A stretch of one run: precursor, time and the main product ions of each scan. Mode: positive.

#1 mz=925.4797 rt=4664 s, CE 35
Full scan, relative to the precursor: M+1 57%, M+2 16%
main peaks (above 25% of base peak)	623.0468 586.4601 711.4616 565.5364 627.3874 884.4691 564.6033 477.1469 349.4132 740.5533 812.4613 701.4330 416.3694 824.5765
other peaks (below 25%)	825.7015 706.7640 906.9973 863.0140 741.4133 276.9975

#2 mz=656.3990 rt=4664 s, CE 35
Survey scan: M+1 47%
main peaks (above 25% of base peak)	639.4142
other peaks (below 25%)	535.3974 541.4940 547.7375 353.3575 570.0862

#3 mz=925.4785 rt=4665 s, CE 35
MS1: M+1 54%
main peaks (above 25% of base peak)	906.6780 565.5405 407.2601 879.8406 812.3033 860.3575 680.7571 524.4041
other peaks (below 25%)	613.3894 515.6058 559.5342 876.6388 723.5604 582.5978 600.5717 458.4939 763.4452 683.6990 740.5057 609.6643 650.4560 726.6459

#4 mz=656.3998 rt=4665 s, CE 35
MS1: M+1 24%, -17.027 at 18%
main peaks (above 25% of base peak)	639.2834
other peaks (below 25%)	401.0161 647.3120 445.2010 313.2288 479.5355 269.0241 630.3301 362.3109

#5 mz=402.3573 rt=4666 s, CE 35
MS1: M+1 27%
main peaks (above 25% of base peak)	384.2821 385.2091 205.9116
other peaks (below 25%)	287.2172 366.3907 371.1766 119.9942 389.7101 348.1562 164.0141 277.2596 358.3493 343.0917 140.1512 272.0781 241.2219 323.2664

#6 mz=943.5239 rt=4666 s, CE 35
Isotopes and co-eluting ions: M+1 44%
main peaks (above 25% of base peak)	625.7705 895.3779 441.3325 925.3791 759.3509
other peaks (below 25%)	856.4068 648.1319

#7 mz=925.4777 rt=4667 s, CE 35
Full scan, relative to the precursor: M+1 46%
main peaks (above 25% of base peak)	907.9940 908.7927 904.9865 876.8635 851.5263 715.1341 794.7097 710.9365 511.4038 566.4164 883.0271
other peaks (below 25%)	612.4529 407.2569 784.8105 761.2979 804.2093 890.1191 817.9562 783.7622 726.6049 785.9314 819.4003

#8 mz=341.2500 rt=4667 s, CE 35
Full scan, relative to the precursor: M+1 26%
main peaks (above 25% of base peak)	323.2418
other peaks (below 25%)	247.2816

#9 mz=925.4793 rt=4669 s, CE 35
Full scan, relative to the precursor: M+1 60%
main peaks (above 25% of base peak)	728.0468 594.3824 786.6525 519.1797 780.2625 565.0620 813.6677 746.4983 725.9902 907.4838 610.5871 407.2527
other peaks (below 25%)	698.7866 784.7243 888.4224

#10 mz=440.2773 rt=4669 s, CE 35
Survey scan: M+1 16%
main peaks (above 25% of base peak)	422.3254
other peaks (below 25%)	421.7005 379.1415 412.1551 309.2618 326.0005 273.1208 404.2097 430.8279

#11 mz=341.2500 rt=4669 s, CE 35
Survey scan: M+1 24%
main peaks (above 25% of base peak)	323.2239
other peaks (below 25%)	275.2172 148.9926 295.3478 285.1271

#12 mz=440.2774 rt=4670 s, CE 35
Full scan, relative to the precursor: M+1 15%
main peaks (above 25% of base peak)	422.1837
other peaks (below 25%)	412.3925 309.2270 379.0700

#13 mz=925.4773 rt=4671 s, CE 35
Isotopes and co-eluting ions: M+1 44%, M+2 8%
main peaks (above 25% of base peak)	908.0463 844.2310 869.7143 566.0974
other peaks (below 25%)	780.6110 826.5215 888.8805 909.4809 610.0262 860.6179 811.5066 723.6315 664.3498 687.4984 809.3427 478.4510 852.6110 649.7484 612.2104 905.5136 666.5178 644.3840

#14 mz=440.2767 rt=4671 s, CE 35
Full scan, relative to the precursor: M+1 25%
main peaks (above 25% of base peak)	422.1743 299.3604
other peaks (below 25%)	379.2899 412.2605

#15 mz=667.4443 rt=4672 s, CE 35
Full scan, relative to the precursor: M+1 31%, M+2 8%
main peaks (above 25% of base peak)	353.2343
other peaks (below 25%)	223.1882 370.1649 648.9909 335.4050 652.3432

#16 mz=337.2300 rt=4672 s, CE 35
main peaks (above 25% of base peak)	319.3813 291.1800
other peaks (below 25%)	320.2117 262.1306 267.3065 309.2366 217.2154 180.9868 243.1884 301.9792 279.3289 271.2040 244.2803 207.0354 157.1065 168.9946 257.2568 277.3293 235.0573 227.2555 151.9509 287.1062

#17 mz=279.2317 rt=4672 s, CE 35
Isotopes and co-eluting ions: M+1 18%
main peaks (above 25% of base peak)	261.2910 243.2389
other peaks (below 25%)	209.2421 151.1742 149.1084 163.0326 177.1370 120.0372 223.0455 165.1707 233.2522 108.9522 204.9358 187.1872 133.0439 191.1344 147.0282 145.0860 155.1220 94.9785 123.1254 251.2176

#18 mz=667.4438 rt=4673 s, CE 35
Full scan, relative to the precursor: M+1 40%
main peaks (above 25% of base peak)	353.2979
other peaks (below 25%)	223.1378

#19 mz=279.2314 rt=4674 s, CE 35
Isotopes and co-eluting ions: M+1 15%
main peaks (above 25% of base peak)	261.2940 243.2605
other peaks (below 25%)	165.1150 163.0968 137.0707 132.9977 94.9006 205.0031 233.2533 209.1902 223.1747 149.0945 195.1874 151.0214 109.0210 119.8543 219.2295 167.0827 173.1045 155.0212 181.1624 123.0503

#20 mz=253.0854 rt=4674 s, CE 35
main peaks (above 25% of base peak)	151.0829 235.1396 225.1965
other peaks (below 25%)	238.0400 129.0018 152.0197 209.2054 217.0162 241.8746 195.0695 223.8243 211.1351 237.0951 244.2104 169.1482 197.0229 246.8463 207.1852 135.1125 109.0405 133.0538 175.0566

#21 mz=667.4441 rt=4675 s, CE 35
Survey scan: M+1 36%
main peaks (above 25% of base peak)	353.2981
other peaks (below 25%)	223.1711 649.4899

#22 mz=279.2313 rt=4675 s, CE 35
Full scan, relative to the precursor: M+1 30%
main peaks (above 25% of base peak)	261.3070 243.2299 209.1687
other peaks (below 25%)	165.0203 133.0676 223.2397 233.2532 149.1741 137.1316 123.0777 155.1245 147.0581 179.0889 109.0464 195.2012 181.2009 173.1184 163.1501 112.9449 191.1823 151.1306 177.0016

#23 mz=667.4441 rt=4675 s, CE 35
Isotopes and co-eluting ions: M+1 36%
main peaks (above 25% of base peak)	353.1996 354.2442
other peaks (below 25%)	223.1356

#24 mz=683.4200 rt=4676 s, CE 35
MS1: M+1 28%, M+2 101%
main peaks (above 25% of base peak)	369.2039
other peaks (below 25%)	368.1536 370.1611 239.1818 351.2695 371.1818 582.1636 664.7096 581.1292

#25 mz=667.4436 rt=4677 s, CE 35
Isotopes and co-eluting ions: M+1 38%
main peaks (above 25% of base peak)	353.2927 354.2796
other peaks (below 25%)	223.1257 650.5766 370.9764 393.9664

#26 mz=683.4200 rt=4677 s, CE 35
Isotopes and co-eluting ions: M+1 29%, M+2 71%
main peaks (above 25% of base peak)	369.2964
other peaks (below 25%)	368.4169 370.2592 239.0853 673.2611

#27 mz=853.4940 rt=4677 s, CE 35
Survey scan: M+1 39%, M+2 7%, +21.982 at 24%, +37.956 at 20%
main peaks (above 25% of base peak)	792.4539 678.8875 750.7258 691.8115 778.3115 837.2295 538.2085 834.6757 826.4856 772.0257 614.4788 835.6017 691.1873 814.7261 667.4529 361.0472 751.3329 763.4893 557.4253 688.6320 740.7582
other peaks (below 25%)	530.1146

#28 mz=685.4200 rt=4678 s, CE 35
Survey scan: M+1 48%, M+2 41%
main peaks (above 25% of base peak)	371.2408 370.2186
other peaks (below 25%)	369.1894 667.4154

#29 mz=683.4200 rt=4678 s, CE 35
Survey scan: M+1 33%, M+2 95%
main peaks (above 25% of base peak)	369.2497
other peaks (below 25%)	368.3182 370.2035 239.1351 581.1685 351.3142 538.1390 371.2308

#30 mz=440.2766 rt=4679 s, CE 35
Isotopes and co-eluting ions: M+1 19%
main peaks (above 25% of base peak)	422.1901 423.2105 299.2495
other peaks (below 25%)	300.3495 379.1126 380.1881

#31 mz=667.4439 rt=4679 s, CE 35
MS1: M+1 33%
main peaks (above 25% of base peak)	353.2307 354.3696
other peaks (below 25%)	650.3261 224.1857 223.0343

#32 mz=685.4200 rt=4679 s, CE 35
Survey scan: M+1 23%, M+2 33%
main peaks (above 25% of base peak)	371.2205
other peaks (below 25%)	370.2385 369.2094 667.4393

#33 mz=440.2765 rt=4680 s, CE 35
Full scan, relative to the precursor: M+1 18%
main peaks (above 25% of base peak)	423.2641 422.1989 300.3159 299.3328
other peaks (below 25%)	380.2948

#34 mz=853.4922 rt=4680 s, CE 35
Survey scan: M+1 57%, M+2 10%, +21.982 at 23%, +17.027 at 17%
main peaks (above 25% of base peak)	835.5450 834.4804 749.4962 755.0538 735.0110 552.0490 660.6349 536.9488 753.5589 634.6343
other peaks (below 25%)	831.6526 810.7888 836.8417 779.4688 843.6646 721.6707 672.7781 588.3874 790.9039 723.4636 538.1844 735.6647

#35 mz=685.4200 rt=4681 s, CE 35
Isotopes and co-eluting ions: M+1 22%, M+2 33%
main peaks (above 25% of base peak)	371.2175 370.4263
other peaks (below 25%)	369.3671

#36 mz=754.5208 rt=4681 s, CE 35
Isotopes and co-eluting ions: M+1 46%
main peaks (above 25% of base peak)	736.4929
other peaks (below 25%)	721.8140 745.8340 710.2773 605.4297 718.6492 655.3973 692.4634 424.0705 622.2153 621.5847 657.4431 745.1470 722.4542 642.6453 584.6263 582.7036 694.9506 383.0150 554.3772 730.5776 440.2790

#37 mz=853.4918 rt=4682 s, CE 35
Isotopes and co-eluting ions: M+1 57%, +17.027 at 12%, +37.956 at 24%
main peaks (above 25% of base peak)	836.8586 835.3677 770.0380 836.0743 635.2620 591.6220 495.0276 753.3570
other peaks (below 25%)	792.3226 809.6176 722.3345 721.3345 640.5622 751.6707 783.8207 381.3972 541.5146 461.5604 732.6475 813.6132 795.0071 795.7504

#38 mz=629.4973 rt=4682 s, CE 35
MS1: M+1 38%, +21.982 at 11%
main peaks (above 25% of base peak)	611.3962 620.6100 612.7576 569.9516
other peaks (below 25%)	618.2584 516.1769 575.4295 556.5620 514.2535 473.2375 511.3195 557.9261 595.5539 549.2018 533.3154 198.2195 617.4254 258.2993 395.7186 431.2156 411.2929 373.3431

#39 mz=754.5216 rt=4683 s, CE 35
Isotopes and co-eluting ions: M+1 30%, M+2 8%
main peaks (above 25% of base peak)	545.8918 720.3284 607.3842 599.9745 704.6688 683.5366 236.9292 728.2798 498.7671 396.2983
other peaks (below 25%)	559.5269 414.2410 693.2935 512.4796

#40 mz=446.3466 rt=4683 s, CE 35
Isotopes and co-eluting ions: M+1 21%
main peaks (above 25% of base peak)	314.9800 131.9239 297.3261
other peaks (below 25%)	329.1846 279.1897 428.0539 415.1157 428.7516 355.3673 235.2278 145.1048 436.9685 275.2357 420.9971 419.3956 211.1879 341.2560 390.0203 287.2694 165.0852 369.1500 332.0201

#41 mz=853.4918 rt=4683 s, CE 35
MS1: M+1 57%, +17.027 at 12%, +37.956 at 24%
main peaks (above 25% of base peak)	840.7007 754.3907 836.8290 651.8823 605.7623 835.7822 705.9610 788.1848 741.5101 817.9835 809.4909 786.6675 458.7524 839.2480 724.4996 557.1238 589.4963 479.1598 686.5843
other peaks (below 25%)	671.7284 536.2859 534.0768

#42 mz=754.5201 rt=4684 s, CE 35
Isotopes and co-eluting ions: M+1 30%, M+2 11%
main peaks (above 25% of base peak)	736.1097 689.1135 440.1943 682.5145 736.9818 718.5512
other peaks (below 25%)	737.6193 653.8499 590.9065 675.7580 745.4545 575.3508 398.7543 604.9574 662.7802 673.3911 637.1315 685.7584 722.8278 692.0137 396.3320 484.2406

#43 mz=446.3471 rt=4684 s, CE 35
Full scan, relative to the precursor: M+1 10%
main peaks (above 25% of base peak)	315.1894 132.0572 398.4563 397.4503
other peaks (below 25%)	410.8631 278.1767 297.2809 360.2806 251.2649 261.0045 272.1879 396.2918 430.0292 344.0743 146.8210 301.1937 278.8617 400.3470 126.8875 348.7435 395.2771 337.2113

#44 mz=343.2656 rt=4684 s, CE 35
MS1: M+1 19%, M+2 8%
main peaks (above 25% of base peak)	325.3566

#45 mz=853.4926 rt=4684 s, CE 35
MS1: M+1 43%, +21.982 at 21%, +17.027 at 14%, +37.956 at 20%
main peaks (above 25% of base peak)	836.2197 828.9473 802.0844 822.5609 525.7540 591.3351 647.3566 603.5685 837.3369 781.4025 502.1400 818.2587 811.3807 660.5015 539.5677 754.9197 598.7212 726.4550 540.4032 766.1299 641.4080 552.3544

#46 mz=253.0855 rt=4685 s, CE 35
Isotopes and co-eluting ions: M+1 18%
main peaks (above 25% of base peak)	235.1988 151.0030 225.2083 217.1009 207.2309 238.1656
other peaks (below 25%)	168.8796 211.0641 94.9702 178.1679 128.8529 240.7423 233.1441 82.1081 165.0806 170.9587 198.1026 174.9015 176.9385 230.9451 137.0261 167.0538

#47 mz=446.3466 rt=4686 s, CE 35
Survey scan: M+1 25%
main peaks (above 25% of base peak)	315.0651 428.3744 279.1745
other peaks (below 25%)	410.3224 132.0621 437.8980 297.2537 306.8996 329.0717 243.1667 311.3328 429.2993 357.1465 383.3647 414.9544 340.7330 402.1759 424.3717 317.7620 396.7181 386.9587 418.3150

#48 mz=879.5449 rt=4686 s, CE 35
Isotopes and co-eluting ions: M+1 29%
main peaks (above 25% of base peak)	440.1335 860.5620 848.8339 704.2391 712.5114 818.8215 855.7844 504.3082 623.0338
other peaks (below 25%)	853.1791 440.7880 518.8965 709.5142 401.2527 766.6631 801.7031 719.7086 861.6927 520.1800 711.7778 716.4575 705.9871

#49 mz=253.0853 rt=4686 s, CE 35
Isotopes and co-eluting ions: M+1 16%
main peaks (above 25% of base peak)	235.1046 75.0685 217.0863 225.0643 205.0323 151.0915
other peaks (below 25%)	237.7776 197.0577 102.9871 250.8031 108.8882

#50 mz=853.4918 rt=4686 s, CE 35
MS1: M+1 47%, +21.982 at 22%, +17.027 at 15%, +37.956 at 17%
main peaks (above 25% of base peak)	740.6770 603.3878 752.7657 682.6598 662.8063 836.4610 458.4808 753.3657 591.6003 775.5070 605.5732 495.5764 471.6523 806.3385 777.4320 588.3099 657.3214 719.3405
other peaks (below 25%)	539.4236 379.0434 692.4258 739.5926

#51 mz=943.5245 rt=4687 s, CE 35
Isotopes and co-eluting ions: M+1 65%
main peaks (above 25% of base peak)	930.0051 868.2690 912.5677 907.2701 784.0594 897.7264
other peaks (below 25%)	920.3228 872.3857 681.7994 888.7953 599.6264 441.3023

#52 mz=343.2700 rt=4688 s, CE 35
main peaks (above 25% of base peak)	325.2646

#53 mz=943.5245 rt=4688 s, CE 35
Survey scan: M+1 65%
main peaks (above 25% of base peak)	754.5922 845.5837 899.6617 926.4171 740.5018 681.3465 900.5662 798.1093 655.1935 469.2935 534.7783
other peaks (below 25%)	376.1213 574.5451 682.0043 588.7013 683.6945

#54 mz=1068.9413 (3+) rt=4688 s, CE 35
main peaks (above 25% of base peak)	1997.9730 1968.1622 1966.7521 1984.7477 1963.3553
other peaks (below 25%)	1952.2394 1995.4368 1930.0814 1986.4620 1884.3180 1944.3383 1951.2372 1980.8395 1919.6589 1937.6959 1896.4280 1829.9015 1977.8131 1810.6239 1933.8767 1991.0750 1946.8674

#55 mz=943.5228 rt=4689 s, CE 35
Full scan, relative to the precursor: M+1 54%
main peaks (above 25% of base peak)	480.4623
other peaks (below 25%)	842.9704 914.7212

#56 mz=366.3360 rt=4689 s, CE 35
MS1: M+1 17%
main peaks (above 25% of base peak)	307.3013

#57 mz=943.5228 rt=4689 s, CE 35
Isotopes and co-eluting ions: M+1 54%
main peaks (above 25% of base peak)	887.0574 926.0910 845.7189 906.3692
other peaks (below 25%)	331.2068 899.7231 492.3919 505.2452 785.4820 590.3984

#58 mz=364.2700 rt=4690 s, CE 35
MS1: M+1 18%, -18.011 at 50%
main peaks (above 25% of base peak)	346.3439 199.1707 355.8882 354.9788 329.1114
other peaks (below 25%)	285.1712 308.1755 200.8243 228.2724 340.8370 246.7474 151.0210 240.1874 276.1842 241.2024 107.0796 318.2258 223.0573 310.3828 321.2850 223.9768 344.4255

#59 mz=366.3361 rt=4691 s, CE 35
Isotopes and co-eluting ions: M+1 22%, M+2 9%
main peaks (above 25% of base peak)	307.3015

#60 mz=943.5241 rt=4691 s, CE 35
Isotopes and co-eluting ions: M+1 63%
main peaks (above 25% of base peak)	925.7009 904.1504 898.3697 588.4995 853.2088 820.6025 815.3255 755.1058 922.5637 435.4883 599.5524
other peaks (below 25%)	553.3950 884.3567 731.3743 845.3238 784.8487 397.0823 907.7532 778.3267 877.3795 777.6412 825.2733

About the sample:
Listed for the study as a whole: food metagenome, blank sample
Acquired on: LTQ-FT (Thermo Fisher Scientific)
Sample: organism: food metagenome; food: Natto
Title: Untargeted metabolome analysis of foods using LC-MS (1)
